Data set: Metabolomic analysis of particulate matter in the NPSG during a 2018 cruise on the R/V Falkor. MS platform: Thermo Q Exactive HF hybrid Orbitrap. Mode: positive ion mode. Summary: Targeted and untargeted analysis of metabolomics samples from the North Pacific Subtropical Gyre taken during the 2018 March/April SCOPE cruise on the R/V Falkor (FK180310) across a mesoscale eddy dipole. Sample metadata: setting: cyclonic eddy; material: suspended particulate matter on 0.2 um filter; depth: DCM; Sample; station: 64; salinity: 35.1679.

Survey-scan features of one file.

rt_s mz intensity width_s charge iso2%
134 198.113 7.2e4 75 - -
135 284.149 8.8e4 126 - -
135 122.547 7.9e4 113 - -
135 144.102 6.6e4 19 - -
135 206.139 6.6e4 12 - -
135 100.025 6.4e4 18 - -
135 279.889 5.9e4 9 - -
135 87.045 5.7e4 8 - -
135 149.060 4.4e4 7 - -
136 181.031 1.2e5 22 - -
136 172.097 1.1e5 224 - -
136 98.061 1.1e5 486 - -
136 143.049 1.1e5 119 - -
136 149.931 1.0e5 14 - -
136 142.052 9.5e4 32 - -
136 119.090 6.8e4 67 - -
136 298.097 6.8e4 14 - -
136 197.008 5.6e4 11 - -
136 138.066 5.3e4 12 - -
136 282.170 4.9e4 20 - -
137 357.099 1.0e5 86 - -
137 147.931 8.9e4 15 - -
137 314.183 7.6e4 27 - -
137 113.071 5.9e4 47 - -
138 96.045 8.8e4 52 - -
138 128.107 5.4e4 6 - -
141 202.922 5.7e4 20 - -
142 200.128 2.0e5 71 - -
142 89.071 9.8e4 107 - -
142 173.078 8.2e4 20 - -
142 183.121 7.1e4 23 - -
143 135.097 8.2e4 12 - -
143 164.107 7.9e4 78 - -
143 271.190 6.6e4 36 - -
143 173.117 4.3e4 7 - -
144 297.050 5.4e4 29 - -
145 341.104 5.9e4 5 - -
145 140.143 5.5e4 12 - -
145 235.133 5.3e4 24 - -
145 416.228 5.2e4 10 - -
